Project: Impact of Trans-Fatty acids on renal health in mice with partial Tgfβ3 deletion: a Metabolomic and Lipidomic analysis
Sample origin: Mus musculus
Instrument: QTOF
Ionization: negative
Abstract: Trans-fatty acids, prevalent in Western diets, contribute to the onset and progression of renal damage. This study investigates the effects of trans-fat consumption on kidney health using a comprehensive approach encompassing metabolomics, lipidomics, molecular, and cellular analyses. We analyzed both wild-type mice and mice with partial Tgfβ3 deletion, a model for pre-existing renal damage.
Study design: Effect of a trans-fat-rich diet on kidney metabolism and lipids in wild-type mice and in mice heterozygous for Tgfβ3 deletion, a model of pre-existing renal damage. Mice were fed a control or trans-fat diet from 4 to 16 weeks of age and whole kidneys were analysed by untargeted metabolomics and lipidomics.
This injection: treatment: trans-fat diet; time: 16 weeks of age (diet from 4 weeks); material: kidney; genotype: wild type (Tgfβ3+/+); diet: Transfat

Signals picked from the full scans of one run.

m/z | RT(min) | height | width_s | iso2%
190.928 | 33.39 | 1.8e4 | 38 | -
146.938 | 33.41 | 2.3e4 | 38 | -
102.949 | 33.41 | 2.1e4 | 37 | -
58.959 | 33.43 | 7.1e3 | 16 | -
158.979 | 33.44 | 2.0e4 | 13 | -
320.886 | 33.44 | 1.4e4 | 10 | -
159.981 | 33.44 | 4.3e3 | 32 | -
174.956 | 33.46 | 8.9e4 | 9 | 3
130.966 | 33.46 | 5.6e4 | 9 | 8
304.914 | 33.46 | 3.9e4 | 7 | 7
288.936 | 33.46 | 1.6e4 | 8 | 20
134.865 | 33.46 | 7.0e3 | 10 | -
132.868 | 33.46 | 6.2e3 | 10 | -
319.889 | 33.46 | 4.3e3 | 8 | -
372.900 | 33.46 | 3.7e3 | 8 | -
160.978 | 33.46 | 3.6e3 | 11 | -
136.863 | 33.46 | 3.5e3 | 8 | -
114.989 | 33.48 | 1.4e4 | 14 | 18
434.871 | 33.48 | 6.0e3 | 7 | 14
146.962 | 33.48 | 3.9e3 | 6 | -
126.881 | 33.49 | 1.1e4 | 15 | -
164.928 | 33.49 | 6.3e3 | 9 | -
136.910 | 33.49 | 6.0e3 | 11 | -
120.938 | 33.49 | 3.6e3 | 11 | -
844.947 | 33.51 | 6.5e4 | 24 | 2
794.950 | 33.51 | 6.5e4 | 30 | -
894.943 | 33.51 | 5.8e4 | 20 | 3
730.954 | 33.51 | 4.2e4 | 23 | -
780.951 | 33.51 | 3.5e4 | 22 | 3
944.940 | 33.51 | 3.5e4 | 32 | -
191.947 | 33.51 | 1.1e4 | 7 | -
92.920 | 33.51 | 6.2e3 | 12 | -
800.955 | 33.51 | 5.1e3 | 30 | 24
955.970 | 33.51 | 4.7e3 | 63 | -
321.902 | 33.51 | 4.0e3 | 8 | -
135.903 | 33.51 | 4.0e3 | 21 | -
307.856 | 33.51 | 3.9e3 | 8 | -
294.886 | 33.51 | 3.6e3 | 7 | -
180.900 | 33.51 | 3.4e3 | 11 | -
217.862 | 33.51 | 3.3e3 | 8 | -
830.948 | 33.53 | 2.7e4 | 17 | -
930.941 | 33.53 | 7.6e3 | 22 | -
128.878 | 33.53 | 7.2e3 | 16 | -
938.933 | 33.53 | 6.2e3 | 16 | -
988.930 | 33.53 | 4.7e3 | 14 | -
750.959 | 33.53 | 4.7e3 | 65 | 28
850.952 | 33.53 | 4.3e3 | 26 | -
235.858 | 33.53 | 4.0e3 | 10 | -
880.944 | 33.54 | 1.5e4 | 22 | -
900.949 | 33.54 | 3.3e3 | 29 | -
278.987 | 33.56 | 7.2e3 | 7 | -
328.983 | 33.56 | 6.2e3 | 7 | -
228.991 | 33.56 | 5.6e3 | 8 | -
378.981 | 33.56 | 5.4e3 | 6 | -
840.955 | 33.56 | 4.8e3 | 8 | -
890.951 | 33.56 | 4.8e3 | 9 | -
790.958 | 33.56 | 4.5e3 | 7 | -
722.952 | 33.56 | 4.4e3 | 11 | -
740.961 | 33.56 | 4.4e3 | 6 | -
194.989 | 33.56 | 4.3e3 | 13 | -
772.949 | 33.56 | 4.2e3 | 12 | -
872.942 | 33.56 | 4.1e3 | 13 | -
672.955 | 33.56 | 3.9e3 | 8 | -
822.946 | 33.56 | 3.8e3 | 14 | -
572.962 | 33.56 | 3.7e3 | 7 | -
922.938 | 33.56 | 3.6e3 | 15 | -
622.959 | 33.56 | 3.6e3 | 9 | -
472.968 | 33.56 | 3.6e3 | 6 | -
428.978 | 33.56 | 3.5e3 | 7 | -
522.964 | 33.56 | 3.5e3 | 7 | -
690.965 | 33.56 | 3.4e3 | 7 | -
754.976 | 33.56 | 3.3e3 | 8 | -
380.977 | 33.58 | 1.8e5 | 8 | -
330.980 | 33.58 | 1.8e5 | 7 | -
430.974 | 33.58 | 1.7e5 | 13 | -
280.984 | 33.58 | 1.5e5 | 7 | -
230.986 | 33.58 | 1.1e5 | 7 | -
130.993 | 33.58 | 7.2e4 | 7 | -
180.990 | 33.58 | 6.0e4 | 7 | -
265.148 | 33.58 | 2.1e4 | 16 | 6
129.868 | 33.58 | 1.1e4 | 12 | -
110.977 | 33.58 | 9.1e3 | 8 | -
118.993 | 33.58 | 8.6e3 | 58 | -
98.955 | 33.58 | 8.2e3 | 12 | -
179.840 | 33.58 | 8.0e3 | 4 | -
444.973 | 33.58 | 7.6e3 | 13 | -
181.838 | 33.58 | 6.5e3 | 5 | -
273.828 | 33.58 | 6.4e3 | 5 | -
144.871 | 33.58 | 5.9e3 | 6 | -
275.824 | 33.58 | 5.4e3 | 4 | -
233.861 | 33.58 | 5.1e3 | 10 | -
940.948 | 33.58 | 4.9e3 | 9 | -
172.991 | 33.58 | 4.6e3 | 8 | -
990.944 | 33.58 | 4.3e3 | 10 | -
238.858 | 33.58 | 4.2e3 | 9 | -
394.976 | 33.58 | 4.1e3 | 11 | -
355.831 | 33.58 | 3.8e3 | 4 | -
357.827 | 33.58 | 3.6e3 | 4 | -
146.869 | 33.58 | 3.4e3 | 7 | -
244.985 | 33.58 | 3.4e3 | 11 | -
804.973 | 33.58 | 3.3e3 | 11 | -
1040.942 | 33.58 | 3.3e3 | 11 | -
480.971 | 33.59 | 1.5e5 | 14 | -
530.968 | 33.59 | 1.2e5 | 15 | 1
160.842 | 33.59 | 9.5e4 | 7 | 91
125.873 | 33.59 | 9.1e4 | 12 | -
127.870 | 33.59 | 6.0e4 | 12 | -
644.960 | 33.59 | 5.1e4 | 17 | 2
197.808 | 33.59 | 4.8e4 | 5 | -
594.963 | 33.59 | 3.8e4 | 16 | -
195.811 | 33.59 | 3.6e4 | 5 | -
164.836 | 33.59 | 2.8e4 | 7 | -
544.966 | 33.59 | 2.5e4 | 15 | -
199.805 | 33.59 | 2.2e4 | 5 | -
311.169 | 33.59 | 1.9e4 | 16 | -
289.906 | 33.59 | 1.5e4 | 6 | 67
494.969 | 33.59 | 1.5e4 | 14 | -
156.996 | 33.59 | 1.1e4 | 8 | -
168.989 | 33.59 | 1.1e4 | 22 | -
363.925 | 33.59 | 9.1e3 | 7 | 76
309.174 | 33.59 | 8.4e3 | 16 | -
141.868 | 33.59 | 7.2e3 | 10 | -
215.887 | 33.59 | 6.7e3 | 6 | -
123.878 | 33.59 | 6.2e3 | 12 | -
297.153 | 33.59 | 6.1e3 | 15 | -
600.970 | 33.59 | 5.9e3 | 16 | -
200.863 | 33.59 | 5.9e3 | 6 | -
201.802 | 33.59 | 5.0e3 | 5 | -
143.865 | 33.59 | 5.0e3 | 9 | -
158.847 | 33.59 | 4.7e3 | 7 | -
550.973 | 33.59 | 4.4e3 | 16 | -
217.884 | 33.59 | 4.4e3 | 8 | -
216.894 | 33.59 | 4.0e3 | 7 | -
202.860 | 33.59 | 3.9e3 | 7 | -
207.836 | 33.59 | 3.8e3 | 9 | -
166.833 | 33.59 | 3.5e3 | 6 | -
205.841 | 33.59 | 3.4e3 | 10 | -
580.965 | 33.61 | 8.9e4 | 17 | 1
630.961 | 33.61 | 7.1e4 | 17 | 1
694.957 | 33.61 | 6.3e4 | 18 | 2
181.926 | 33.61 | 6.3e3 | 20 | -
650.966 | 33.61 | 6.0e3 | 19 | 18
180.917 | 33.61 | 4.8e3 | 26 | -
218.986 | 33.61 | 4.8e3 | 25 | -
353.201 | 33.61 | 4.7e3 | 15 | -
744.954 | 33.63 | 6.4e4 | 20 | -
680.958 | 33.63 | 5.8e4 | 18 | -
325.185 | 33.63 | 4.2e4 | 12 | 5
293.179 | 33.63 | 8.4e3 | 12 | -
888.937 | 33.63 | 7.9e3 | 17 | -
731.957 | 33.63 | 6.5e3 | 21 | -
700.963 | 33.63 | 5.1e3 | 34 | -
373.954 | 33.64 | 1.5e4 | 12 | 44
838.939 | 33.64 | 8.9e3 | 48 | -
339.200 | 33.64 | 8.6e3 | 16 | -
254.937 | 33.64 | 7.9e3 | 16 | 40
299.935 | 33.64 | 7.3e3 | 15 | 40
328.956 | 33.64 | 5.7e3 | 16 | -
93.909 | 33.64 | 4.1e3 | 21 | -
91.912 | 33.66 | 1.1e4 | 25 | -
132.868 | 33.66 | 4.4e3 | 11 | -
225.916 | 33.66 | 3.9e3 | 33 | -
426.969 | 33.66 | 3.5e3 | 15 | -
134.865 | 33.68 | 5.3e3 | 11 | -
538.959 | 33.74 | 1.7e4 | 15 | -
638.953 | 33.76 | 2.0e4 | 15 | -
588.956 | 33.76 | 1.9e4 | 14 | -
488.963 | 33.76 | 1.4e4 | 14 | -
192.993 | 33.76 | 9.0e3 | 58 | -
688.950 | 33.78 | 1.9e4 | 18 | -
738.946 | 33.78 | 1.5e4 | 23 | -
438.966 | 33.79 | 9.1e3 | 16 | -
388.969 | 33.79 | 5.8e3 | 18 | -
166.994 | 33.79 | 3.6e3 | 70 | -
206.989 | 33.81 | 1.2e4 | 84 | -
162.983 | 33.83 | 1.7e4 | 62 | -
226.998 | 33.83 | 1.3e4 | 145 | -
149.004 | 33.83 | 6.8e3 | 53 | -
206.973 | 33.84 | 2.2e4 | 56 | -
92.994 | 33.84 | 1.3e4 | 104 | -
252.997 | 33.84 | 1.2e4 | 86 | -
147.965 | 33.84 | 5.3e3 | 101 | -
180.973 | 33.86 | 3.0e4 | 121 | -
788.943 | 33.86 | 1.2e4 | 32 | -
134.988 | 33.88 | 1.1e4 | 81 | -
155.989 | 33.88 | 5.3e3 | 28 | -
352.859 | 33.88 | 5.0e3 | 91 | -
136.984 | 33.89 | 2.9e4 | 120 | -
178.978 | 33.89 | 1.0e4 | 81 | -
90.998 | 33.89 | 3.6e3 | 80 | -
236.953 | 33.91 | 5.3e3 | 32 | -
235.944 | 33.93 | 8.7e3 | 152 | -
108.989 | 33.93 | 4.1e3 | 100 | -
248.081 | 34.53 | 4.0e3 | 80 | -
644.959 | 34.83 | 4.1e3 | 155 | -
694.956 | 35.21 | 5.6e3 | 189 | -
938.932 | 35.54 | 3.2e3 | 106 | -
136.999 | 37.58 | 4.0e3 | 11 | -
213.056 | 39.89 | 6.7e3 | 9 | -
121.029 | 39.91 | 5.0e3 | 9 | -
